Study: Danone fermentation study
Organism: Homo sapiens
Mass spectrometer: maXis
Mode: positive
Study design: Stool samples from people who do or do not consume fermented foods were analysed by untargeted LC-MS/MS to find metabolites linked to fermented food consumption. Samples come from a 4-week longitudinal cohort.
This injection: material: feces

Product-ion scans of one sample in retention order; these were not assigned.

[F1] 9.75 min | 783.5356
mz & RelativeIntensity \\
87.0430 & 121 \\
99.0788 & 88 \\
101.0644 & 39 \\
115.0742 & 48 \\
117.0901 & 42 \\
175.1337 & 44 \\
206.1409 & 40 \\
305.8733 & 53 \\
315.2036 & 37 \\
383.2491 & 33 \\
438.2772 & 34 \\
438.7903 & 40 \\
447.2928 & 46 \\
467.3338 & 42 \\
496.3331 & 46 \\
505.3319 & 44 \\
554.3718 & 33 \\
583.8989 & 43 \\
621.4199 & 58 \\
632.4320 & 35 \\
679.4537 & 63 \\
737.5025 & 36 \\
780.2316 & 48 \\
780.5085 & 62 \\
781.2047 & 87 \\
781.5309 & 165 \\
781.8786 & 195 \\
783.5392 & 1000 \\

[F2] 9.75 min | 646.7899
mz & RelativeIntensity \\
81.0299 & 170 \\
99.0798 & 201 \\
101.0946 & 122 \\
115.0745 & 156 \\
117.0897 & 458 \\
175.1348 & 203 \\
186.1232 & 394 \\
215.1423 & 149 \\
233.1711 & 198 \\
244.1653 & 245 \\
247.8313 & 262 \\
267.1776 & 247 \\
273.1844 & 129 \\
286.8593 & 174 \\
302.2095 & 152 \\
305.8757 & 117 \\
325.2153 & 137 \\
337.1035 & 1000 \\
389.2532 & 172 \\
438.2914 & 201 \\
438.7897 & 120 \\
447.2954 & 266 \\
467.3080 & 178 \\
496.3280 & 133 \\
505.3353 & 251 \\
563.3770 & 247 \\
621.4178 & 306 \\
646.7934 & 308 \\

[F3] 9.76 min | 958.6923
mz & RelativeIntensity \\
87.0422 & 114 \\
99.0785 & 117 \\
115.0749 & 110 \\
117.0888 & 135 \\
157.1038 & 101 \\
175.1322 & 177 \\
233.1666 & 78 \\
389.2596 & 88 \\
447.2935 & 289 \\
505.3323 & 148 \\
563.3818 & 202 \\
564.3835 & 89 \\
621.4160 & 246 \\
679.4561 & 257 \\
680.4616 & 142 \\
735.4854 & 77 \\
737.4987 & 250 \\
738.5085 & 216 \\
795.5463 & 185 \\
796.5588 & 106 \\
853.5820 & 142 \\
854.5988 & 158 \\
911.6353 & 172 \\
955.7358 & 85 \\
956.2246 & 93 \\
956.7118 & 156 \\
957.1747 & 74 \\
958.6905 & 1000 \\

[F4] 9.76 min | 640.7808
mz & RelativeIntensity \\
81.0304 & 617 \\
87.0422 & 293 \\
99.0804 & 396 \\
117.0899 & 1000 \\
157.1206 & 345 \\
175.1302 & 393 \\
186.1255 & 448 \\
215.1447 & 364 \\
233.1754 & 370 \\
244.1710 & 397 \\
247.8335 & 293 \\
267.1759 & 339 \\
273.1858 & 389 \\
313.1970 & 335 \\
325.1994 & 634 \\
337.1035 & 439 \\
351.2265 & 287 \\
409.2667 & 354 \\
438.2889 & 402 \\
438.7877 & 289 \\
447.2924 & 791 \\
467.3086 & 289 \\
505.3370 & 387 \\
637.1821 & 272 \\
638.0938 & 829 \\
638.4285 & 753 \\
638.7604 & 418 \\
639.0961 & 349 \\

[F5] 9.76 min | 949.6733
mz & RelativeIntensity \\
99.0784 & 104 \\
101.0954 & 110 \\
115.0752 & 110 \\
117.0900 & 373 \\
133.0857 & 85 \\
159.1375 & 83 \\
175.1313 & 221 \\
186.1205 & 102 \\
215.1496 & 143 \\
233.1747 & 138 \\
244.1637 & 125 \\
273.1859 & 201 \\
291.2145 & 82 \\
302.2065 & 150 \\
447.2997 & 104 \\
505.3356 & 119 \\
563.3763 & 111 \\
621.4237 & 167 \\
679.4659 & 193 \\
680.4688 & 82 \\
737.4960 & 109 \\
795.5479 & 154 \\
853.5849 & 105 \\
911.6284 & 186 \\
945.6426 & 892 \\
946.1442 & 1000 \\
946.6454 & 688 \\
947.1462 & 250 \\

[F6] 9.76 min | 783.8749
mz & RelativeIntensity \\
81.0309 & 31 \\
87.0431 & 123 \\
115.0744 & 43 \\
117.0891 & 91 \\
175.1319 & 55 \\
186.1234 & 46 \\
233.1757 & 30 \\
305.8736 & 38 \\
389.2546 & 46 \\
409.7662 & 41 \\
438.2833 & 30 \\
467.3052 & 43 \\
467.8121 & 41 \\
496.3255 & 53 \\
545.3586 & 37 \\
563.3864 & 35 \\
583.9023 & 32 \\
679.4595 & 32 \\
737.5048 & 42 \\
777.5184 & 37 \\
780.5079 & 35 \\
780.5620 & 42 \\
781.1970 & 95 \\
781.5432 & 114 \\
781.8766 & 119 \\
782.0264 & 36 \\
782.2186 & 222 \\
783.8737 & 1000 \\

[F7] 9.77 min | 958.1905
mz & RelativeIntensity \\
87.0435 & 35 \\
99.0799 & 37 \\
117.0900 & 121 \\
157.1206 & 44 \\
175.1320 & 57 \\
233.1754 & 38 \\
389.2524 & 68 \\
447.2904 & 82 \\
503.3057 & 33 \\
505.3340 & 62 \\
563.3779 & 130 \\
564.3826 & 33 \\
621.4208 & 112 \\
622.4161 & 36 \\
679.4592 & 111 \\
680.4664 & 37 \\
737.5022 & 124 \\
738.5050 & 34 \\
795.5399 & 128 \\
796.5527 & 81 \\
853.5897 & 101 \\
854.5900 & 48 \\
911.6260 & 57 \\
950.1702 & 29 \\
950.6645 & 28 \\
955.7172 & 88 \\
956.2154 & 68 \\
958.1872 & 1000 \\

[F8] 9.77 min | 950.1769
mz & RelativeIntensity \\
87.0428 & 204 \\
99.0800 & 167 \\
115.0736 & 124 \\
117.0901 & 437 \\
157.1208 & 196 \\
175.1324 & 469 \\
215.1445 & 229 \\
233.1763 & 261 \\
244.1640 & 200 \\
273.1882 & 188 \\
302.2102 & 299 \\
331.2271 & 183 \\
360.2478 & 133 \\
389.2500 & 150 \\
447.2941 & 242 \\
505.3347 & 203 \\
563.3793 & 160 \\
621.4183 & 234 \\
622.4251 & 117 \\
679.4628 & 264 \\
737.5024 & 260 \\
795.5452 & 144 \\
853.5876 & 155 \\
911.6319 & 121 \\
945.6450 & 400 \\
946.1446 & 1000 \\
946.6424 & 552 \\
947.1525 & 251 \\

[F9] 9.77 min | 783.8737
mz & RelativeIntensity \\
81.0314 & 46 \\
99.0789 & 99 \\
101.0925 & 33 \\
117.0888 & 40 \\
175.1350 & 60 \\
215.1417 & 35 \\
305.8759 & 35 \\
389.2538 & 48 \\
409.2687 & 36 \\
422.2979 & 39 \\
438.2930 & 44 \\
447.2956 & 42 \\
496.3327 & 74 \\
525.3607 & 42 \\
554.3740 & 43 \\
563.3740 & 31 \\
564.3756 & 30 \\
621.4155 & 44 \\
641.4317 & 37 \\
670.4645 & 30 \\
737.5076 & 53 \\
738.5029 & 38 \\
776.8815 & 31 \\
781.2073 & 57 \\
781.5284 & 54 \\
781.8852 & 252 \\
782.2198 & 222 \\
783.8763 & 1000 \\

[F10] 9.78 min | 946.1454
mz & RelativeIntensity \\
87.0425 & 173 \\
99.0787 & 228 \\
101.0953 & 159 \\
115.0730 & 113 \\
117.0903 & 487 \\
157.1214 & 137 \\
159.1370 & 92 \\
175.1315 & 186 \\
186.1246 & 120 \\
215.1416 & 105 \\
233.1743 & 229 \\
273.1884 & 296 \\
302.2077 & 105 \\
331.2262 & 131 \\
389.2519 & 110 \\
447.2987 & 118 \\
505.3356 & 144 \\
563.3770 & 90 \\
621.4223 & 155 \\
679.4578 & 288 \\
737.5010 & 129 \\
795.5477 & 160 \\
853.5846 & 115 \\
923.1440 & 103 \\
943.1685 & 217 \\
943.6747 & 336 \\
944.1684 & 228 \\
946.1478 & 1000 \\

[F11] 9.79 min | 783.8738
mz & RelativeIntensity \\
81.0296 & 35 \\
87.0429 & 98 \\
99.0808 & 29 \\
115.0750 & 42 \\
117.0898 & 46 \\
175.1316 & 34 \\
215.1458 & 26 \\
233.1747 & 44 \\
383.2619 & 35 \\
389.2523 & 38 \\
409.2707 & 33 \\
438.2891 & 60 \\
438.7917 & 33 \\
447.2931 & 48 \\
467.3073 & 67 \\
496.3338 & 34 \\
563.3818 & 50 \\
621.4103 & 26 \\
641.4344 & 26 \\
776.5400 & 39 \\
780.2400 & 40 \\
781.1526 & 32 \\
781.2179 & 91 \\
781.5316 & 90 \\
781.8909 & 209 \\
782.2202 & 238 \\
783.8749 & 1000 \\

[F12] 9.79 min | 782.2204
mz & RelativeIntensity \\
87.0422 & 473 \\
99.0792 & 248 \\
117.0888 & 363 \\
157.1217 & 389 \\
175.1349 & 244 \\
186.1241 & 173 \\
197.1161 & 212 \\
233.1717 & 220 \\
365.1307 & 175 \\
389.2566 & 255 \\
447.2947 & 175 \\
467.3034 & 272 \\
496.3376 & 259 \\
496.8350 & 186 \\
525.3475 & 203 \\
554.3659 & 251 \\
555.3887 & 184 \\
563.3792 & 367 \\
583.3958 & 242 \\
621.4119 & 184 \\
641.4519 & 173 \\
679.4556 & 462 \\
737.4949 & 382 \\
738.5016 & 285 \\
779.5389 & 292 \\
780.5735 & 428 \\
782.2193 & 1000 \\

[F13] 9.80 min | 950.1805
mz & RelativeIntensity \\
87.0428 & 268 \\
99.0795 & 353 \\
101.0941 & 416 \\
115.0743 & 325 \\
117.0894 & 826 \\
157.1212 & 241 \\
175.1331 & 525 \\
186.1239 & 211 \\
215.1426 & 288 \\
233.1757 & 386 \\
244.1660 & 386 \\
273.1891 & 480 \\
302.2097 & 458 \\
331.2273 & 352 \\
360.2532 & 234 \\
389.2699 & 229 \\
447.2961 & 290 \\
505.3367 & 310 \\
563.3768 & 325 \\
621.4239 & 292 \\
679.4597 & 357 \\
737.5024 & 489 \\
795.5431 & 253 \\
853.5848 & 328 \\
945.6458 & 575 \\
946.1482 & 1000 \\
946.6464 & 599 \\
947.1508 & 367 \\

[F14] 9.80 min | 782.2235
mz & RelativeIntensity \\
87.0420 & 319 \\
99.0799 & 433 \\
115.0752 & 241 \\
117.0901 & 264 \\
351.2306 & 262 \\
364.2454 & 347 \\
389.2549 & 250 \\
409.2726 & 310 \\
409.7709 & 208 \\
438.7986 & 215 \\
467.2989 & 303 \\
505.3347 & 382 \\
583.3934 & 280 \\
612.9216 & 187 \\
621.4117 & 213 \\
679.4521 & 259 \\
737.5093 & 412 \\
738.5071 & 220 \\
776.5502 & 347 \\
779.5406 & 238 \\
780.5152 & 236 \\
780.5829 & 336 \\
782.2222 & 1000 \\

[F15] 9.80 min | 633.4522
mz & RelativeIntensity \\
81.0309 & 221 \\
87.0418 & 515 \\
99.0785 & 253 \\
101.0962 & 251 \\
108.0853 & 458 \\
117.0900 & 1000 \\
137.1059 & 685 \\
157.1192 & 264 \\
166.1299 & 337 \\
175.1328 & 709 \\
176.1341 & 221 \\
177.1212 & 194 \\
186.1217 & 199 \\
195.8022 & 334 \\
214.1407 & 178 \\
215.1502 & 186 \\
233.1727 & 539 \\
244.1671 & 294 \\
319.1879 & 326 \\
337.0995 & 224 \\
367.2783 & 199 \\
389.2439 & 189 \\
427.8031 & 221 \\
447.2967 & 337 \\
505.3440 & 410 \\
621.4179 & 202 \\
631.3976 & 302 \\
631.4919 & 426 \\

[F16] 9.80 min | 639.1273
mz & RelativeIntensity \\
81.0309 & 476 \\
99.0788 & 279 \\
108.0845 & 297 \\
117.0893 & 1000 \\
175.1330 & 745 \\
233.1763 & 504 \\
244.1670 & 282 \\
247.8293 & 314 \\
273.1845 & 394 \\
305.8748 & 372 \\
325.2062 & 500 \\
331.2133 & 325 \\
337.1040 & 351 \\
351.2247 & 296 \\
380.7477 & 273 \\
389.2526 & 522 \\
409.2673 & 582 \\
438.2901 & 396 \\
438.7867 & 444 \\
447.2914 & 574 \\
467.3132 & 513 \\
467.8131 & 442 \\
496.3268 & 333 \\
505.3320 & 509 \\
525.3551 & 405 \\
563.3815 & 281 \\
621.4140 & 296 \\
637.1866 & 513 \\

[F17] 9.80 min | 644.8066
mz & RelativeIntensity \\
81.0295 & 388 \\
87.0429 & 302 \\
99.0785 & 453 \\
117.0901 & 932 \\
175.1327 & 388 \\
186.1226 & 474 \\
215.1449 & 674 \\
233.1732 & 354 \\
244.1643 & 432 \\
247.8319 & 474 \\
267.1772 & 629 \\
273.1858 & 419 \\
305.8729 & 592 \\
325.2167 & 392 \\
331.2104 & 352 \\
380.2494 & 409 \\
389.2561 & 667 \\
409.2686 & 437 \\
409.7709 & 339 \\
438.2867 & 489 \\
438.7919 & 354 \\
447.2917 & 1000 \\
467.3130 & 370 \\
467.8104 & 477 \\
496.3268 & 304 \\
505.3348 & 758 \\
563.3739 & 703 \\
621.4158 & 595 \\

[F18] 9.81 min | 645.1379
mz & RelativeIntensity \\
81.0307 & 455 \\
99.0799 & 488 \\
101.0935 & 360 \\
117.0895 & 1000 \\
157.1200 & 271 \\
175.1325 & 514 \\
186.1230 & 536 \\
215.1429 & 438 \\
233.1728 & 422 \\
244.1684 & 272 \\
247.8307 & 560 \\
267.1780 & 489 \\
286.8590 & 320 \\
305.8734 & 486 \\
313.1985 & 301 \\
325.2157 & 391 \\
331.2131 & 302 \\
389.2502 & 530 \\
409.2664 & 476 \\
438.2905 & 526 \\
447.2912 & 970 \\
467.3063 & 450 \\
496.3351 & 379 \\
505.3346 & 814 \\
554.3719 & 296 \\
563.3758 & 694 \\
621.4129 & 544 \\
622.4205 & 292 \\

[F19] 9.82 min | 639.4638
mz & RelativeIntensity \\
81.0298 & 741 \\
99.0787 & 596 \\
117.0908 & 753 \\
157.1224 & 356 \\
175.1298 & 663 \\
186.1212 & 513 \\
215.1456 & 446 \\
244.1672 & 339 \\
247.8291 & 582 \\
248.1613 & 425 \\
267.1758 & 519 \\
273.1857 & 657 \\
325.2054 & 337 \\
351.2260 & 345 \\
380.2482 & 559 \\
389.2477 & 1000 \\
390.2530 & 331 \\
409.2636 & 669 \\
409.7722 & 358 \\
438.2916 & 956 \\
447.2892 & 826 \\
467.3116 & 624 \\
496.3311 & 508 \\
505.3329 & 594 \\
563.3713 & 467 \\
621.4170 & 396 \\
636.9371 & 425 \\
637.4369 & 477 \\

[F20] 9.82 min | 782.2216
mz & RelativeIntensity \\
87.0428 & 320 \\
99.0800 & 424 \\
117.0888 & 383 \\
175.1328 & 162 \\
186.1226 & 238 \\
305.8726 & 257 \\
313.1961 & 173 \\
364.2476 & 150 \\
389.2505 & 243 \\
409.2710 & 180 \\
438.2872 & 196 \\
447.2880 & 300 \\
467.3098 & 338 \\
496.3359 & 159 \\
505.3311 & 224 \\
525.8470 & 164 \\
554.8894 & 183 \\
563.3757 & 192 \\
621.4207 & 162 \\
679.4567 & 345 \\
779.5409 & 178 \\
780.2388 & 196 \\
780.5165 & 235 \\
780.5667 & 189 \\
782.2224 & 1000 \\

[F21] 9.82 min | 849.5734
mz & RelativeIntensity \\
87.0406 & 54 \\
99.0781 & 80 \\
115.0735 & 54 \\
131.0303 & 47 \\
206.1339 & 51 \\
349.8884 & 48 \\
371.1013 & 62 \\
466.2932 & 49 \\
515.3234 & 47 \\
797.5597 & 42 \\
805.5198 & 76 \\
807.5513 & 60 \\
807.9977 & 71 \\
826.5855 & 167 \\
827.0295 & 47 \\
827.0771 & 63 \\
827.5807 & 59 \\
845.5596 & 70 \\
845.5992 & 68 \\
846.0615 & 51 \\
846.1125 & 53 \\
846.5894 & 104 \\
846.9962 & 47 \\
847.0981 & 176 \\
847.2404 & 56 \\
847.5945 & 327 \\
847.9506 & 91 \\
849.5771 & 1000 \\

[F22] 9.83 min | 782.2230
mz & RelativeIntensity \\
99.0781 & 147 \\
117.0891 & 154 \\
175.1319 & 143 \\
233.1716 & 292 \\
286.8589 & 109 \\
305.8721 & 125 \\
325.2192 & 146 \\
344.8983 & 128 \\
383.2617 & 144 \\
409.2670 & 161 \\
438.2896 & 133 \\
447.2917 & 150 \\
467.3076 & 109 \\
496.3293 & 182 \\
525.3587 & 167 \\
525.8549 & 134 \\
554.8679 & 114 \\
563.3701 & 137 \\
583.4023 & 132 \\
679.4556 & 153 \\
737.5002 & 224 \\
776.2125 & 173 \\
779.5186 & 211 \\
780.2253 & 176 \\
780.5658 & 153 \\
782.2253 & 1000 \\

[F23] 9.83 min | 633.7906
mz & RelativeIntensity \\
81.0287 & 234 \\
87.0422 & 543 \\
99.0807 & 404 \\
108.0855 & 1000 \\
115.0737 & 326 \\
117.0894 & 748 \\
137.1039 & 537 \\
157.1237 & 223 \\
166.1265 & 371 \\
175.1313 & 564 \\
177.1147 & 231 \\
186.1185 & 356 \\
195.8003 & 285 \\
206.1382 & 243 \\
215.1477 & 329 \\
233.1726 & 667 \\
235.1691 & 225 \\
244.1659 & 223 \\
273.1637 & 220 \\
291.2172 & 234 \\
319.1859 & 273 \\
389.2481 & 335 \\
447.2899 & 341 \\
487.3269 & 252 \\
505.3342 & 225 \\
621.4215 & 237 \\
630.5643 & 261 \\
631.4827 & 389 \\

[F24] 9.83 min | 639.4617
mz & RelativeIntensity \\
81.0300 & 469 \\
87.0417 & 409 \\
99.0782 & 829 \\
117.0891 & 987 \\
157.1246 & 358 \\
175.1340 & 447 \\
186.1223 & 618 \\
233.1732 & 476 \\
247.8288 & 1000 \\
248.1644 & 507 \\
267.1765 & 787 \\
273.1896 & 735 \\
313.1996 & 431 \\
325.1982 & 596 \\
325.2229 & 422 \\
337.1020 & 425 \\
380.2466 & 586 \\
389.2488 & 733 \\
409.2682 & 576 \\
438.2888 & 871 \\
447.2934 & 813 \\
467.3055 & 751 \\
505.3337 & 653 \\
525.3566 & 467 \\
525.8527 & 407 \\
563.3821 & 578 \\
621.4173 & 387 \\
637.1807 & 420 \\

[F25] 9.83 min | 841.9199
mz & RelativeIntensity \\
87.0424 & 59 \\
117.0888 & 73 \\
175.1303 & 36 \\
233.1743 & 31 \\
244.1667 & 36 \\
380.7461 & 38 \\
409.2604 & 30 \\
438.2849 & 53 \\
447.2879 & 29 \\
467.8128 & 38 \\
496.3313 & 29 \\
496.8206 & 28 \\
525.3523 & 43 \\
554.3705 & 30 \\
583.3986 & 28 \\
583.8908 & 32 \\
603.4016 & 36 \\
621.4221 & 52 \\
783.8757 & 69 \\
784.1969 & 53 \\
784.5344 & 34 \\
834.5943 & 30 \\
838.2781 & 30 \\
838.6090 & 56 \\
838.9568 & 48 \\
839.9305 & 216 \\
840.2664 & 213 \\
841.9197 & 1000 \\

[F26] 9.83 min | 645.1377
mz & RelativeIntensity \\
81.0294 & 471 \\
99.0797 & 652 \\
117.0888 & 933 \\
175.1334 & 463 \\
186.1242 & 637 \\
215.1460 & 566 \\
233.1743 & 376 \\
244.1667 & 379 \\
247.8290 & 878 \\
267.1756 & 712 \\
273.1831 & 332 \\
286.8584 & 396 \\
305.8724 & 516 \\
325.2184 & 434 \\
331.2063 & 370 \\
380.2469 & 554 \\
389.2487 & 656 \\
409.2658 & 458 \\
438.2898 & 570 \\
447.2915 & 1000 \\
467.3074 & 627 \\
467.8130 & 358 \\
496.3268 & 406 \\
505.3343 & 911 \\
525.8481 & 338 \\
563.3804 & 655 \\
564.3743 & 322 \\
621.4163 & 760 \\

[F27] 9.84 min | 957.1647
mz & RelativeIntensity \\
87.0424 & 461 \\
99.0796 & 374 \\
117.0894 & 526 \\
175.1324 & 269 \\
302.2114 & 209 \\
331.2105 & 220 \\
389.2507 & 480 \\
447.2950 & 634 \\
448.2944 & 246 \\
505.3378 & 735 \\
563.3772 & 619 \\
564.3788 & 228 \\
621.4183 & 681 \\
622.4244 & 329 \\
679.4598 & 916 \\
680.4611 & 392 \\
737.5036 & 1000 \\
738.5082 & 312 \\
795.5422 & 703 \\
796.5500 & 244 \\
853.5857 & 650 \\
854.5981 & 376 \\
911.6339 & 511 \\
912.6400 & 282 \\
936.6393 & 271 \\
937.1400 & 283 \\
937.6486 & 261 \\
957.1695 & 983 \\

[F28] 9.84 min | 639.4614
mz & RelativeIntensity \\
81.0294 & 603 \\
87.0429 & 452 \\
99.0782 & 603 \\
117.0902 & 1000 \\
137.1067 & 369 \\
157.1040 & 429 \\
175.1323 & 664 \\
186.1251 & 752 \\
215.1445 & 425 \\
233.1736 & 483 \\
244.1645 & 587 \\
247.8269 & 963 \\
248.1644 & 508 \\
267.1754 & 587 \\
273.1851 & 798 \\
302.2081 & 555 \\
313.2015 & 594 \\
380.2489 & 538 \\
389.2535 & 719 \\
409.2664 & 756 \\
438.2901 & 698 \\
438.7877 & 334 \\
447.2905 & 592 \\
467.3081 & 543 \\
505.3342 & 566 \\
554.3694 & 376 \\
563.3754 & 350 \\
621.4160 & 564 \\

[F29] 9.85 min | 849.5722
mz & RelativeIntensity \\
81.0284 & 54 \\
87.0419 & 88 \\
99.0794 & 99 \\
117.0902 & 51 \\
157.1251 & 145 \\
158.1246 & 49 \\
175.1360 & 55 \\
233.1801 & 70 \\
264.1796 & 53 \\
474.2924 & 49 \\
795.5418 & 60 \\
805.5476 & 51 \\
806.5269 & 54 \\
808.0099 & 194 \\
822.0677 & 62 \\
827.0905 & 58 \\
830.0640 & 63 \\
845.1051 & 121 \\
845.5945 & 167 \\
845.6851 & 65 \\
846.1077 & 56 \\
846.4394 & 73 \\
846.5861 & 55 \\
846.9337 & 99 \\
847.0928 & 241 \\
847.2501 & 83 \\
847.5965 & 288 \\
849.5776 & 1000 \\

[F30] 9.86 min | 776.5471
mz & RelativeIntensity \\
81.0299 & 522 \\
87.0443 & 461 \\
99.0787 & 687 \\
101.0949 & 360 \\
117.0905 & 1000 \\
157.1186 & 447 \\
175.1342 & 428 \\
233.1742 & 689 \\
235.1640 & 311 \\
267.1779 & 609 \\
273.1909 & 624 \\
291.2146 & 428 \\
305.8751 & 597 \\
389.2533 & 455 \\
409.2695 & 331 \\
437.2805 & 321 \\
438.2876 & 607 \\
438.7899 & 391 \\
447.2945 & 342 \\
467.3088 & 815 \\
496.3278 & 613 \\
505.3371 & 426 \\
554.3699 & 370 \\
563.3775 & 284 \\
583.3969 & 459 \\
583.9003 & 321 \\
679.4615 & 504 \\
737.5043 & 364 \\
